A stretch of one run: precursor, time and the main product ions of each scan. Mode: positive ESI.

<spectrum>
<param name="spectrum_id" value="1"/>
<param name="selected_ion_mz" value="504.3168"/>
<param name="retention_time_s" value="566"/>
<mass_to_charge>107.0859 123.0862 167.9951 168.0397 168.9991 170.9893 213.9639 251.0524 252.0537 298.3124 310.3038 336.3272 376.2141 377.2151 378.2101 404.2092 405.2098 406.2041 434.4235 435.4427 502.3883 502.5164</mass_to_charge>
<h>5 4 99 4 12 4 4 23 7 6 4 4 100 31 17 98 41 16 4 5 4 4</h>
</spectrum>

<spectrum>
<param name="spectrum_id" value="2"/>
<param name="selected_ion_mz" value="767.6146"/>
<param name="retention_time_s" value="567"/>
<mass_to_charge>101.0691 152.1180 157.1241 167.9980 168.9994 184.0770 197.1702 234.1483 290.1410 306.1445 308.1490 327.0773 371.2409 512.3598 579.3519 580.3551 593.3818 705.5034 719.5179 720.5266 721.5310 767.6171</mass_to_charge>
<h>13 18 38 26 13 14 10 12 11 10 100 15 18 13 16 19 16 14 56 41 13 13</h>
</spectrum>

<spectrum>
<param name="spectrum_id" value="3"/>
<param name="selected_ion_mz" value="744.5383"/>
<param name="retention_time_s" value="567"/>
<mass_to_charge>96.0921 217.1277 253.1186 280.1573 282.1600 308.1459 309.1575 343.2287 345.0808 399.2099 413.4641 450.1975 489.3212 572.3836 576.2592 579.4177 632.4115 684.5002 685.5132 741.4953 742.5031 744.5315</mass_to_charge>
<h>5 5 8 9 5 17 12 6 5 5 4 5 6 11 6 5 9 15 8 21 29 100</h>
</spectrum>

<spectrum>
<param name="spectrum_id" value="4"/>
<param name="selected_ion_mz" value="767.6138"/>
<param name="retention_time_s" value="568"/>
<mass_to_charge>139.1143 184.0697 215.1636 217.1067 244.1283 251.0993 263.1482 272.1384 273.2099 292.1469 306.1389 307.1324 308.1461 309.1459 327.0785 455.3309 579.3737 593.3600 594.3788 719.5094 720.5139 721.5164</mass_to_charge>
<h>12 13 13 13 25 18 13 13 21 12 26 26 100 27 12 15 19 23 12 62 44 29</h>
</spectrum>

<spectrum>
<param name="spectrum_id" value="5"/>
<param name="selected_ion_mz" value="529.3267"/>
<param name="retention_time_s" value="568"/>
<mass_to_charge>95.0729 167.9694 167.9941 168.9927 169.9870 179.9906 194.1001 203.1119 206.0010 242.1782 245.2119 275.2124 281.2591 292.1188 402.2282 403.2332 404.2100 405.2430 430.2231 431.2197 432.2309 527.4716</mass_to_charge>
<h>6 5 30 4 7 5 6 4 6 4 4 4 4 4 51 12 10 6 100 39 19 4</h>
</spectrum>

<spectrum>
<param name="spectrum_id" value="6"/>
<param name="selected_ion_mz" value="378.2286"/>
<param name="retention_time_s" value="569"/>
<mass_to_charge>114.1286 136.0197 136.0844 150.0119 167.9961 168.0263 168.9918 169.9905 187.1459 236.0189 282.2830 296.1559 298.3120 333.1280 375.2853</mass_to_charge>
<h>10 14 8 7 100 8 8 9 12 7 10 9 15 5 11</h>
</spectrum>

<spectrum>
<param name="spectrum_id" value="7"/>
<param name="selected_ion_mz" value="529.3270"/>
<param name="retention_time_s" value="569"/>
<mass_to_charge>97.0992 109.1047 111.1146 135.0829 151.0314 167.9946 168.9953 231.1726 238.1807 243.1054 256.2038 266.1862 383.2835 402.2306 403.2292 404.2366 404.2815 429.2388 430.2231 431.2266 432.2274 508.4574</mass_to_charge>
<h>8 6 7 8 8 61 11 7 7 6 7 6 6 71 19 8 6 9 100 27 15 9</h>
</spectrum>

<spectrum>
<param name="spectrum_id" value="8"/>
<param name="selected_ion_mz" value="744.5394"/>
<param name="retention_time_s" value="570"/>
<mass_to_charge>109.1016 138.0631 173.1317 215.1784 232.1132 245.1310 251.0946 290.1315 306.1299 308.1574 309.1514 382.2252 432.2184 460.2534 520.2628 572.3966 575.4963 632.4090 684.5005 685.5014 741.4880 742.5170</mass_to_charge>
<h>33 21 34 25 23 27 34 24 20 20 51 20 25 32 21 39 26 53 41 29 85 100</h>
</spectrum>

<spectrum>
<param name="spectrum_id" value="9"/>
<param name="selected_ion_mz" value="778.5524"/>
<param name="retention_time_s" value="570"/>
<mass_to_charge>187.1375 271.1845 308.1410 327.0768 328.0818 346.2057 453.2199 454.2141 467.2315 468.2400 517.3303 579.3588 580.3600 581.3708 593.3686 594.3734 635.4482 719.5131 720.5137 721.5291 722.5225 741.4932</mass_to_charge>
<h>5 5 6 14 6 5 30 7 17 7 6 42 16 5 39 21 5 100 58 25 9 5</h>
</spectrum>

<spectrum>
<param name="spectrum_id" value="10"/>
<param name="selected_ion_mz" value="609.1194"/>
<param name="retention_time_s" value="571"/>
<mass_to_charge>105.0726 110.0992 153.9811 167.9964 191.0497 212.1636 219.0859 229.1602 235.0631 251.0488 275.1452 277.1081 278.1134 292.1317 308.2950 326.1637 415.1429 435.2886 442.1339 443.1350 443.2562 444.1257</mass_to_charge>
<h>6 5 18 12 7 4 6 5 7 5 9 17 7 16 8 4 8 5 100 26 7 7</h>
</spectrum>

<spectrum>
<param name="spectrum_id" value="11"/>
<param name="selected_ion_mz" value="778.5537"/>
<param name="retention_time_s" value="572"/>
<mass_to_charge>144.0925 179.1797 195.1772 199.9765 249.0901 257.2338 264.1021 327.0863 328.0829 333.1662 377.1844 453.2236 467.2350 579.3574 580.3648 593.3803 594.3743 678.4407 719.5156 720.5250 721.5114 776.5238</mass_to_charge>
<h>4 4 4 4 4 5 4 7 6 4 7 22 8 16 14 25 7 4 100 34 11 4</h>
</spectrum>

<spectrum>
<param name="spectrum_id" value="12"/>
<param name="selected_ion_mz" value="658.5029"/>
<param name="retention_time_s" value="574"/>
<mass_to_charge>125.0850 161.1357 199.0188 207.1650 215.0502 247.0800 259.2427 265.1428 295.1063 303.0469 323.1412 336.2961 362.3466 390.1270 434.2506 440.4091 472.1646 544.3605 546.3797 547.3837 655.6063 658.5089</mass_to_charge>
<h>3 4 3 3 5 5 7 3 5 5 3 3 4 3 8 3 4 4 23 10 4 100</h>
</spectrum>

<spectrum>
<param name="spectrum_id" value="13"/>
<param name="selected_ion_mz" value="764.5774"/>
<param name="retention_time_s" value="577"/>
<mass_to_charge>113.0994 136.0752 151.0607 173.1375 187.0829 229.1959 327.0779 349.1133 350.1122 446.3089 453.2216 467.2341 477.3506 579.3502 593.3766 594.3808 719.5157 720.5228 761.6786 762.5135 762.5855 764.5826</mass_to_charge>
<h>8 8 11 7 8 8 8 15 7 8 9 8 7 26 16 20 100 38 7 11 12 22</h>
</spectrum>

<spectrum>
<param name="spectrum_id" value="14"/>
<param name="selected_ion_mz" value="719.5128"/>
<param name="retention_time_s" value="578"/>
<mass_to_charge>120.0863 125.0728 139.0258 155.1093 207.1409 211.1496 237.1137 317.2007 327.0827 407.3330 453.2212 454.2228 467.2272 467.2790 579.3552 580.3560 593.3661 593.4019 594.3846 619.3723 717.5352 719.5043</mass_to_charge>
<h>16 15 14 15 15 14 13 16 52 14 100 34 25 19 34 14 58 40 28 15 15 100</h>
</spectrum>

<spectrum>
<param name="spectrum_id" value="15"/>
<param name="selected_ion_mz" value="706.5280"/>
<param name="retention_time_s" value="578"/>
<mass_to_charge>111.0449 193.1191 199.1461 209.0228 217.1210 265.1758 334.2249 334.3023 337.2291 392.2889 436.2812 497.3788 548.3886 550.4085 584.9727 593.3987 594.3903 595.3995 604.4291 677.3943 691.3171 706.5219</mass_to_charge>
<h>9 28 11 9 10 18 11 10 14 9 10 12 12 26 9 9 16 10 11 10 10 100</h>
</spectrum>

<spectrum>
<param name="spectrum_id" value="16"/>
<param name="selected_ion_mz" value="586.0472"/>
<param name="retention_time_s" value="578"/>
<mass_to_charge>167.9973 177.0850 187.1576 191.0136 206.9738 207.1534 233.0099 243.0438 245.2646 259.2425 368.2262 419.2976 476.0077 495.9977 520.5080 538.0074 541.4736 558.0162 583.5241 583.6001 584.3465 586.0522</mass_to_charge>
<h>25 17 12 12 13 18 13 11 15 13 13 14 16 24 13 16 11 100 20 12 16 20</h>
</spectrum>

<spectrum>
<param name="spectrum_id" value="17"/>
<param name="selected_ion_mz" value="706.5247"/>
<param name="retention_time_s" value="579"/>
<mass_to_charge>111.0496 116.0587 167.9952 177.0880 193.1241 211.1189 245.0914 265.1835 266.1855 336.2172 337.2364 338.2608 344.2132 353.2654 366.3654 425.3255 437.2719 482.2721 550.4138 594.3900 595.4109 706.5172</mass_to_charge>
<h>7 7 10 100 14 7 7 17 12 9 38 7 7 7 7 8 8 9 13 8 7 42</h>
</spectrum>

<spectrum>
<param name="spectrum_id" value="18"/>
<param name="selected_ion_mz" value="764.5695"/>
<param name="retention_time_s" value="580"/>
<mass_to_charge>152.0567 163.1122 203.1831 299.2414 327.0535 351.0801 367.1431 453.1979 453.2222 455.2316 457.1420 465.2570 579.3591 580.3683 581.3754 593.3763 597.3736 719.5104 720.5214 721.5423 762.5735 764.5771</mass_to_charge>
<h>19 16 14 16 15 19 15 14 22 16 14 14 32 22 17 33 14 100 78 22 20 16</h>
</spectrum>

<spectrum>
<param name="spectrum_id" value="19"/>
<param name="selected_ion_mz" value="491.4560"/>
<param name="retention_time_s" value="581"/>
<mass_to_charge>124.1133 139.1082 167.9952 169.9803 172.1686 195.2000 207.0042 284.2980 285.2993 286.2996 290.0308 293.2302 298.2491 321.3106 338.2350 347.0804 364.6501 366.3752 367.3728 368.3773 463.2445 488.3545</mass_to_charge>
<h>2 3 4 3 3 3 2 100 24 4 3 2 2 3 2 2 2 67 28 3 3 2</h>
</spectrum>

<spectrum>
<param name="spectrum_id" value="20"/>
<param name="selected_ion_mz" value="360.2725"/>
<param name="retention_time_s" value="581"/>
<mass_to_charge>95.0887 148.0302 190.1570 204.0784 357.2574 358.2043 358.3064 360.2734</mass_to_charge>
<h>16 10 12 11 13 15 7 100</h>
</spectrum>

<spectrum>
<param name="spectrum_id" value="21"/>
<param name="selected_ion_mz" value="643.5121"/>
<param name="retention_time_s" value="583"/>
<mass_to_charge>129.0602 174.0848 177.0882 178.0888 193.1165 194.1188 209.1496 229.0108 249.1479 302.0985 337.2350 338.2372 353.2672 354.2571 358.3036 372.0688 471.3134 489.1676 491.1737 497.3837 498.3819 641.4056</mass_to_charge>
<h>3 2 100 15 49 6 3 2 2 3 34 9 5 3 2 3 4 3 2 12 4 2</h>
</spectrum>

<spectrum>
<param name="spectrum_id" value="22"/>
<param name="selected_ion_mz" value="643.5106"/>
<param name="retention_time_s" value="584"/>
<mass_to_charge>126.0910 163.0340 169.9997 171.0663 173.1322 177.0151 177.0878 179.1096 193.1192 194.1221 275.0742 287.2411 311.2862 337.2328 338.2342 449.8147 489.1814 497.3770 498.3824 572.3837 586.2765 641.4927</mass_to_charge>
<h>10 8 8 10 10 9 100 9 83 15 11 8 8 47 15 8 21 22 8 8 9 15</h>
</spectrum>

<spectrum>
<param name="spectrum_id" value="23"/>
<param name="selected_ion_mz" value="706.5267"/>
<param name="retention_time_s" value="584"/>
<mass_to_charge>167.9945 168.0463 206.0086 265.1392 265.1722 293.1528 314.2776 362.2013 392.2316 440.2883 441.3748 442.3178 459.0962 500.2905 550.3915 551.4272 569.4529 581.3011 594.3230 594.3955 595.4033 706.5230</mass_to_charge>
<h>11 10 11 11 11 10 9 19 11 10 11 9 13 11 15 9 10 13 10 28 19 100</h>
</spectrum>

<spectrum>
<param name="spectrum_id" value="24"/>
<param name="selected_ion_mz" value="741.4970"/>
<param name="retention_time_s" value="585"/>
<mass_to_charge>120.9477 124.1156 149.1394 171.0453 171.0816 208.1444 215.1469 217.1928 249.0795 271.1141 281.2209 290.2021 291.0575 320.3032 362.1035 368.3596 431.3665 599.5027 661.3992 739.5042 739.5609 741.4971</mass_to_charge>
<h>7 6 6 7 10 7 7 9 10 7 6 6 6 6 9 6 7 8 7 11 15 100</h>
</spectrum>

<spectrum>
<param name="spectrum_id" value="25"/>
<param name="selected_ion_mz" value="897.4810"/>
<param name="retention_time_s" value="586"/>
<mass_to_charge>145.0992 163.1156 205.1281 366.2188 398.1879 415.1718 471.2375 527.2972 563.2213 564.2271 565.2379 619.2925 620.2939 621.2919 675.3387 676.3350 677.3678 711.2911 729.2922 731.4136 732.4131 767.3462</mass_to_charge>
<h>6 29 9 6 6 22 7 5 100 33 13 44 8 19 37 13 8 15 7 11 6 9</h>
</spectrum>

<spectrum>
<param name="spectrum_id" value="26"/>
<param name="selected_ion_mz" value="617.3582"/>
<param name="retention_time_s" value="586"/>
<mass_to_charge>145.1067 167.1447 219.1757 259.1706 292.2583 309.1617 331.9583 333.1176 334.1171 337.1086 338.1356 351.1280 351.9450 413.9600 457.1909 477.2321 513.2427 523.4677 540.0167 551.2821 558.0260 614.0482</mass_to_charge>
<h>24 14 100 28 22 17 14 58 22 17 14 26 16 16 17 26 18 17 17 27 40 18</h>
</spectrum>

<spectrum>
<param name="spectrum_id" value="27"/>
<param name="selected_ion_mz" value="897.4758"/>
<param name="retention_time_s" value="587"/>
<mass_to_charge>107.0445 149.0643 163.1159 201.0871 219.1036 219.1737 349.1347 360.1412 415.1335 415.1803 417.1979 513.2405 545.2180 563.2249 564.2212 565.2402 619.2833 620.2880 675.3475 676.3729 732.4305 767.3489</mass_to_charge>
<h>6 13 19 10 7 18 6 7 12 25 7 7 6 100 23 6 39 32 37 20 6 6</h>
</spectrum>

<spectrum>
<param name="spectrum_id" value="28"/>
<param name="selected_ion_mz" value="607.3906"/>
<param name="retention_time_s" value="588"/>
<mass_to_charge>95.0883 132.0918 136.0215 167.9947 173.1367 191.1900 227.1833 259.2440 324.2889 327.0815 327.3407 349.3676 397.1608 398.1696 448.3023 467.2325 468.2346 469.3370 524.4722 537.3144 538.3173 586.4584</mass_to_charge>
<h>34 17 20 27 17 17 17 24 17 54 16 16 49 18 19 87 25 16 18 100 29 23</h>
</spectrum>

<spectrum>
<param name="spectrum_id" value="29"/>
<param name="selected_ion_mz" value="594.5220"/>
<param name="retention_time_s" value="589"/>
<mass_to_charge>95.0872 125.1359 131.0870 157.1040 179.1498 214.2124 215.0506 218.1396 232.1096 254.0987 284.2931 286.2622 309.3301 310.3019 312.3179 327.0705 356.2867 414.3662 524.4829 525.4827 526.4832 594.5261</mass_to_charge>
<h>9 10 13 12 10 8 18 13 9 9 96 15 11 20 9 9 9 9 100 30 12 17</h>
</spectrum>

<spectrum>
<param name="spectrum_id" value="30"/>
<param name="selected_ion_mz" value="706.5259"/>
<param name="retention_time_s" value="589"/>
<mass_to_charge>96.0907 135.1665 184.0947 222.1598 260.1264 279.0843 285.1709 317.2001 318.2184 320.1870 333.1557 362.1919 364.1972 383.2403 391.1897 415.3112 417.2327 495.3730 594.3987 595.3981 622.3852 706.5300</mass_to_charge>
<h>10 11 9 10 13 11 11 8 9 11 9 25 10 8 9 11 9 12 25 9 11 100</h>
</spectrum>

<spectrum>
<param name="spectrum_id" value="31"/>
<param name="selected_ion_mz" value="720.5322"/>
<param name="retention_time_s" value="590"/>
<mass_to_charge>125.0724 192.0882 192.1452 262.1930 278.1408 306.1361 327.0837 327.1295 328.0813 340.2194 392.2819 451.2619 452.3008 453.2219 467.2473 468.2365 564.4227 566.3990 580.3713 593.3716 608.4225 609.4100</mass_to_charge>
<h>23 23 24 24 26 29 69 23 25 24 29 23 63 100 45 28 75 22 22 78 45 33</h>
</spectrum>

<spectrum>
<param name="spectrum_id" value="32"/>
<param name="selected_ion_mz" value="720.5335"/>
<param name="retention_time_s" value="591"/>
<mass_to_charge>152.0849 177.1650 253.1768 278.1418 280.1455 327.0901 328.1668 392.2789 432.2799 439.3047 443.4613 452.3024 453.2152 454.2336 454.2787 496.2879 564.4325 593.3794 594.3749 595.3875 608.4160 609.4182</mass_to_charge>
<h>19 22 20 62 18 52 18 19 31 24 22 24 46 33 25 32 37 96 36 29 100 24</h>
</spectrum>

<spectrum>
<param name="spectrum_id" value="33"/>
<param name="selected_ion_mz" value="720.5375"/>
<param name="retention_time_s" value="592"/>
<mass_to_charge>102.0584 234.1421 278.1427 280.1492 436.2737 452.3094 453.2195 454.2292 496.2958 497.2888 548.3850 549.3867 551.3383 564.4218 579.3633 593.3766 594.3835 608.4191 609.4213 660.5054 717.5211 720.5453</mass_to_charge>
<h>5 5 10 5 10 7 11 6 14 5 6 6 5 5 10 11 12 32 16 8 5 100</h>
</spectrum>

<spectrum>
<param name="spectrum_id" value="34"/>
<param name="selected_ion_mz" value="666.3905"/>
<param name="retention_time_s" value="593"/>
<mass_to_charge>111.0458 129.0574 163.0342 163.0782 171.0648 231.0860 233.1177 245.1086 257.2275 402.0878 462.8043 471.3167 471.8114 489.1728 490.1912 491.1863 519.1781 565.3454 591.3496 626.4317 651.2455 664.4539</mass_to_charge>
<h>32 49 43 19 100 26 23 29 34 22 20 21 24 62 26 54 18 21 20 21 37 20</h>
</spectrum>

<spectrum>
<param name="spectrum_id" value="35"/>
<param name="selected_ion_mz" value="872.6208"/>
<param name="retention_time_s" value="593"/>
<mass_to_charge>115.9619 135.1185 173.0512 207.1243 290.1732 297.1139 299.1980 323.1147 341.1355 362.1173 362.1593 402.2027 593.2585 594.2546 701.4895 730.4196 760.4839 789.0228 812.6010 813.6042 870.6076 872.6164</mass_to_charge>
<h>5 4 4 4 4 4 4 4 4 4 6 4 6 7 4 6 10 4 14 9 14 100</h>
</spectrum>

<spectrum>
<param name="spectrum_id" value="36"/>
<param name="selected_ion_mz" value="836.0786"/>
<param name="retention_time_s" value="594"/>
<mass_to_charge>95.0879 127.0853 157.1228 163.0979 201.1593 206.1416 213.1632 227.2040 317.1283 322.1692 343.1374 429.2812 545.3901 680.3940 761.6546 772.5932 797.6392 801.5383 831.7314 833.6145 834.2953 836.0778</mass_to_charge>
<h>6 6 14 5 4 5 5 6 6 5 5 5 5 5 5 5 5 4 6 10 5 100</h>
</spectrum>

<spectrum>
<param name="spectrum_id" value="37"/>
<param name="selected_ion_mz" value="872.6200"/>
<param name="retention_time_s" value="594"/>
<mass_to_charge>123.1164 135.1188 195.0815 260.1595 271.2033 275.2507 277.1081 293.2422 305.1835 306.1717 334.1592 336.1612 345.1476 362.0876 362.1704 592.2491 593.2607 594.2712 646.4238 812.6072 870.5987 872.6138</mass_to_charge>
<h>4 5 5 5 5 4 5 4 5 6 4 4 6 6 8 4 10 5 4 19 20 100</h>
</spectrum>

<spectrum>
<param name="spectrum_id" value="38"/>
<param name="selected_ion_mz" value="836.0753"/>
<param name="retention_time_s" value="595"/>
<mass_to_charge>117.1239 133.0980 135.0988 157.1288 167.0974 167.9932 168.9893 189.1709 190.1655 348.2634 371.2568 467.7975 475.1264 487.3259 489.3292 522.2126 536.2668 643.8732 667.4285 668.2528 672.5801 836.0764</mass_to_charge>
<h>6 7 8 8 6 17 7 6 8 6 7 9 7 6 7 6 7 6 7 7 7 100</h>
</spectrum>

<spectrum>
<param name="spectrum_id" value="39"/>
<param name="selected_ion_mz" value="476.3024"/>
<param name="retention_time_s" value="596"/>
<mass_to_charge>118.9655 123.1289 137.1398 139.0420 167.9932 168.7935 169.9856 174.9798 176.9723 221.2273 253.0352 261.2528 311.0228 337.0798 377.3618 449.4872 455.2408 473.3615 474.2797</mass_to_charge>
<h>6 6 5 5 100 2 6 8 3 6 5 5 3 4 4 4 5 5 3</h>
</spectrum>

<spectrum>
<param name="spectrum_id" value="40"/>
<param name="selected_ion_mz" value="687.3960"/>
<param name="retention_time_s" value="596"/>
<mass_to_charge>110.9882 111.0505 115.0416 170.1624 177.1617 182.1941 215.0887 219.0711 221.0493 229.0744 230.0725 239.0562 295.1206 309.0865 355.2547 565.3441 577.3721 608.4372 615.4212 633.4349 669.4111 670.3934</mass_to_charge>
<h>30 72 33 37 30 39 35 32 54 100 45 78 55 30 35 55 65 29 34 34 43 32</h>
</spectrum>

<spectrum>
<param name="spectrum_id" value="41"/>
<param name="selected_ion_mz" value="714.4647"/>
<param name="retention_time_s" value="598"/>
<mass_to_charge>105.0740 162.1505 195.0751 221.0427 239.0602 289.1208 313.1254 353.0971 439.2078 441.2347 453.2062 454.2228 466.2088 479.2436 543.2657 557.2989 565.3319 566.3433 591.3615 592.3934 669.4132 670.4137</mass_to_charge>
<h>24 21 19 53 51 16 20 27 18 17 17 19 17 29 17 17 47 22 33 31 100 88</h>
</spectrum>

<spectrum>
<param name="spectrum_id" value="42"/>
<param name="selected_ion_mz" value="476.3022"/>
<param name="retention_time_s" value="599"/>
<mass_to_charge>100.1103 123.1146 127.1033 128.1047 135.1240 147.1178 149.0242 162.1343 167.9939 170.9953 177.1742 209.1969 237.0175 278.1845 295.2870 296.1063 394.2559 437.0333 473.9953 474.4394 474.4760 476.3045</mass_to_charge>
<h>5 5 7 4 6 5 5 6 100 5 6 6 6 6 5 7 5 5 6 6 19 13</h>
</spectrum>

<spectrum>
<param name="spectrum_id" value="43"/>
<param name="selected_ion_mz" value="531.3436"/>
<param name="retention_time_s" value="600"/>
<mass_to_charge>111.1177 115.9668 167.9950 168.0311 177.1010 199.9663 243.2511 282.2817 404.1611 404.2462 405.2423 406.2440 407.2522 431.2615 432.2393 432.3030 433.2417 434.2426 444.2149 444.4463 528.3547 529.4086</mass_to_charge>
<h>4 6 73 12 6 5 5 6 5 90 19 17 8 7 100 6 37 5 5 6 7 4</h>
</spectrum>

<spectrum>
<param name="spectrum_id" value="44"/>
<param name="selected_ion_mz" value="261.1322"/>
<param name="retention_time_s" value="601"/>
<mass_to_charge>167.0721 202.1118 210.8893 218.1424 233.9040 243.1185 261.1338</mass_to_charge>
<h>8 13 5 8 5 10 100</h>
</spectrum>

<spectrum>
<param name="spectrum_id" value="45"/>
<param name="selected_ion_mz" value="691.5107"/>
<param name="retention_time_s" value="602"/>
<mass_to_charge>117.9571 175.0964 182.0368 194.1499 207.1247 245.1071 256.2150 335.1114 449.2581 465.2462 467.2583 468.2525 482.2796 518.4639 577.3768 578.3820 579.3796 580.3917 620.3094 665.4372 689.5023 691.5184</mass_to_charge>
<h>3 3 3 3 4 4 3 3 6 5 4 4 3 3 21 5 20 6 3 4 54 100</h>
</spectrum>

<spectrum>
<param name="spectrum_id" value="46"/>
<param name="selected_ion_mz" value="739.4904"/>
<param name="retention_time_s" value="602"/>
<mass_to_charge>123.0776 125.0655 167.9977 173.1572 242.1471 247.2011 252.1452 259.0945 280.1387 297.1462 311.2975 391.2631 409.2705 490.4417 521.3963 522.3947 535.2765 625.4661 651.5367 720.5421 723.6251 739.4861</mass_to_charge>
<h>6 6 11 11 5 7 6 7 5 6 8 16 5 5 9 14 6 6 6 6 5 100</h>
</spectrum>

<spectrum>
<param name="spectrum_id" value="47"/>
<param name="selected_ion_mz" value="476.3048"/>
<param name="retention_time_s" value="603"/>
<mass_to_charge>112.1188 115.9693 124.0229 133.1041 163.1183 163.1455 167.9950 168.9962 199.0129 203.1790 208.0804 211.0027 249.2288 290.1125 322.9790 353.9844 355.1758 363.2008 395.1487 473.4022 474.4850 476.3004</mass_to_charge>
<h>5 6 13 8 6 6 100 5 6 6 5 7 6 7 6 6 7 5 6 5 9 9</h>
</spectrum>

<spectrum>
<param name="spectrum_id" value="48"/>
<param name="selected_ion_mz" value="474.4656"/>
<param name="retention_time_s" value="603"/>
<mass_to_charge>111.1188 119.9573 133.1046 135.1222 163.9623 167.1474 167.9930 194.1594 210.1856 212.2004 217.1707 224.1940 271.2042 275.1391 308.2953 353.0562 355.1880 375.3514 392.3828 416.1171 471.3304 474.4637</mass_to_charge>
<h>17 12 13 14 12 15 100 12 11 24 13 22 12 11 13 15 13 10 31 11 20 73</h>
</spectrum>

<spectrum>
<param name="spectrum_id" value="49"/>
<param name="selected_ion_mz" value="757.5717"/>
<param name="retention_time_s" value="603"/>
<mass_to_charge>106.0541 168.0010 177.1606 184.0755 191.1431 243.1219 248.1223 259.2075 271.1006 405.3728 421.2252 449.3990 465.1596 515.3722 515.5676 601.4596 646.4581 750.9863 754.5053 755.5122 755.6828 757.5687</mass_to_charge>
<h>11 7 8 31 7 7 9 13 10 9 9 8 7 9 7 7 11 8 16 30 7 100</h>
</spectrum>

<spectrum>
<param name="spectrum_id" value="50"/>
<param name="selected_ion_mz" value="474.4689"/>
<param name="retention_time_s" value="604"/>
<mass_to_charge>110.1016 140.0820 166.1627 167.0547 167.9956 168.9894 169.9907 224.2001 246.2324 282.2788 340.3658 366.9212 376.3582 392.3944 393.4232 405.1740 406.3918 433.2431 471.3331 472.3275 474.4686</mass_to_charge>
<h>21 17 15 19 100 14 18 12 10 23 5 7 11 11 12 22 12 13 18 13 28</h>
</spectrum>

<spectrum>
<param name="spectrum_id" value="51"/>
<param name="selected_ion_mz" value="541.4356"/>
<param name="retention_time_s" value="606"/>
<mass_to_charge>95.0896 127.0718 135.1004 161.0107 161.1357 184.1661 225.0402 256.1646 257.1754 261.1181 282.2781 349.0096 378.6505 401.2767 402.2961 404.7738 469.0357 484.2764 538.3401 538.4569 539.4112 541.4301</mass_to_charge>
<h>15 7 9 13 8 9 15 7 10 21 11 9 13 90 10 9 9 8 8 9 17 100</h>
</spectrum>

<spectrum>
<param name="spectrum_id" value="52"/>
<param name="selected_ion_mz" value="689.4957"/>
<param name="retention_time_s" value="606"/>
<mass_to_charge>123.1155 177.1284 215.0578 241.0679 250.1535 255.0574 266.2501 311.9944 359.2937 391.1767 406.2448 465.2423 506.3334 524.4584 577.3676 578.3709 579.3923 608.2994 686.4448 686.4803 686.8132 689.4971</mass_to_charge>
<h>7 6 7 10 6 7 6 6 6 7 5 28 6 6 40 13 7 5 6 6 8 100</h>
</spectrum>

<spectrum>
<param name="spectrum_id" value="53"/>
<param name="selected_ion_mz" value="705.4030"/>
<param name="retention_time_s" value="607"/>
<mass_to_charge>101.0209 171.0619 191.1419 215.0546 216.0515 233.1809 247.2184 272.1121 276.1390 335.2393 353.1206 427.2251 445.0669 501.2584 533.3777 579.3346 593.3929 645.5044 659.3491 661.4598 703.4988 705.4070</mass_to_charge>
<h>4 4 6 17 4 4 3 7 4 4 5 4 3 3 3 3 4 7 4 4 5 100</h>
</spectrum>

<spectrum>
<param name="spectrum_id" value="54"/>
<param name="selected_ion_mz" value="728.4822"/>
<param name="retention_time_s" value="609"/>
<mass_to_charge>105.0690 141.0923 151.1646 181.0557 243.2066 327.0685 328.0844 328.2253 353.0931 453.2113 489.1801 557.2234 557.2802 558.2736 579.3572 605.3740 606.3827 679.9612 683.4216 684.4181 684.5132 685.4308</mass_to_charge>
<h>10 6 10 6 8 8 6 6 10 12 8 7 24 7 20 11 11 7 100 44 6 19</h>
</spectrum>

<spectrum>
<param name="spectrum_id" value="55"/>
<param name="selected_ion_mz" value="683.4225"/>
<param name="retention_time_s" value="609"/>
<mass_to_charge>98.9876 169.1118 301.1512 303.2419 317.0851 327.0812 328.0835 349.3083 353.0990 400.3080 431.1116 446.3617 453.2202 454.2209 479.2345 557.2814 558.2288 558.2789 579.3508 580.3804 681.5489 683.4289</mass_to_charge>
<h>15 20 14 18 15 59 17 14 35 14 16 15 39 18 19 48 18 27 39 27 30 100</h>
</spectrum>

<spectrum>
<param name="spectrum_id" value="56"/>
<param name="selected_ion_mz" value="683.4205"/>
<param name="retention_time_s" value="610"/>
<mass_to_charge>163.0997 163.1310 218.2148 231.0868 259.1954 327.0801 328.0751 353.0929 384.3248 431.1431 432.1378 453.2240 454.2220 479.2409 557.2828 558.2877 579.3607 580.3706 605.3904 606.3701 681.5889 683.4228</mass_to_charge>
<h>11 11 9 11 12 49 10 27 21 44 10 28 24 30 61 15 44 16 20 13 15 100</h>
</spectrum>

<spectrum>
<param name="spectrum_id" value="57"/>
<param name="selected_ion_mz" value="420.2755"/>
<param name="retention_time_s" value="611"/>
<mass_to_charge>135.0134 167.0038 167.9917 168.9823 168.9971 169.9887 308.2376 341.2035 418.4413 420.2737</mass_to_charge>
<h>6 5 100 6 11 11 6 7 4 7</h>
</spectrum>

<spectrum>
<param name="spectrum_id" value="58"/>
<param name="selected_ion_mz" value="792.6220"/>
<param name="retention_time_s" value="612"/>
<mass_to_charge>110.0698 111.0817 140.0655 150.1325 154.1311 194.9957 243.1693 245.1146 355.2081 460.4289 548.3636 635.4126 659.3389 666.7657 733.5231 749.4963 759.5933 790.5530 790.5922 790.8171 790.9868 792.6223</mass_to_charge>
<h>8 7 8 9 7 8 8 6 8 6 6 7 6 5 5 7 8 6 7 8 5 100</h>
</spectrum>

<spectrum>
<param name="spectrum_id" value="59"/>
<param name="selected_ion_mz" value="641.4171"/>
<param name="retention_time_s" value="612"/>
<mass_to_charge>111.0457 124.0869 125.0827 162.1001 199.0562 231.2008 241.0059 277.0747 290.0956 309.1696 321.0477 347.1063 384.1811 456.2327 464.3299 485.3108 505.2963 506.3068 507.3018 521.2827 639.5351 641.4238</mass_to_charge>
<h>15 14 26 11 12 13 12 9 11 10 10 10 12 10 17 10 85 29 11 10 9 100</h>
</spectrum>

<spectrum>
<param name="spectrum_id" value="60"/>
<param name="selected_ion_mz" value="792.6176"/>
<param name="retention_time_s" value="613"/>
<mass_to_charge>173.1353 209.1050 209.1256 229.8876 272.1553 287.1274 327.0746 419.1271 511.1866 647.4981 670.9676 705.4118 706.4232 722.3876 734.5481 755.4990 788.6071 789.4927 790.2203 790.5768 790.8777 792.6189</mass_to_charge>
<h>6 8 6 7 5 6 8 6 5 6 6 6 5 8 8 6 7 12 7 8 7 100</h>
</spectrum>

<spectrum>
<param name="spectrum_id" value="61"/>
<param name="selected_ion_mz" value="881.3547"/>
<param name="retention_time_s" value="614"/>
<mass_to_charge>163.0367 170.9680 200.1301 216.9106 269.0128 290.9347 301.0031 353.0997 375.0195 385.0935 449.0332 449.0637 449.3168 459.1226 533.1365 543.2253 617.2226 618.2361 824.1718 878.6052 879.0842 879.6033</mass_to_charge>
<h>8 15 8 22 8 10 28 100 16 11 11 11 8 13 44 10 41 21 8 15 13 9</h>
</spectrum>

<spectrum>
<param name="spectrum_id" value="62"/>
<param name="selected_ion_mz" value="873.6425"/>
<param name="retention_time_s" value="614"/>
<mass_to_charge>133.9808 170.9738 182.0478 191.0966 213.0198 214.1172 215.1914 216.1728 266.9430 307.2666 308.2713 359.1959 369.2771 412.2636 453.1858 464.8362 744.3825 804.2345 863.1035 870.0527 871.6102 873.6382</mass_to_charge>
<h>2 5 2 2 2 1 2 2 2 1 1 1 3 2 2 2 1 2 1 1 3 100</h>
</spectrum>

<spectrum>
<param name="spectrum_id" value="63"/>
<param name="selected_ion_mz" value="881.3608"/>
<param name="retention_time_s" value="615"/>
<mass_to_charge>170.9715 216.9072 272.9229 279.0813 300.9992 341.0295 353.0961 354.0903 355.0834 363.1595 375.0174 459.1083 533.1270 543.2036 602.5110 617.2244 618.2236 624.3974 797.2635 879.0618 879.5944 881.3533</mass_to_charge>
<h>91 97 21 30 79 46 100 31 21 25 27 19 91 25 18 79 28 16 22 29 19 23</h>
</spectrum>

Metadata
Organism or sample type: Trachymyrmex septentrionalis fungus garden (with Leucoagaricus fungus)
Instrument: maXis
Setting: North Carolina (colony collection site)
Latitude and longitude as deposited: 34.68 N, 78.60 W
Method: UPLC C18 reversed phase, maXis Q-TOF, ESI positive
Material: fungus garden
Health: healthy
Extract: dichloromethane-methanol 2:1
Study: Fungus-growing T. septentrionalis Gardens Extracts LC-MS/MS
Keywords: Trachymyrmex septentrionalis
Repository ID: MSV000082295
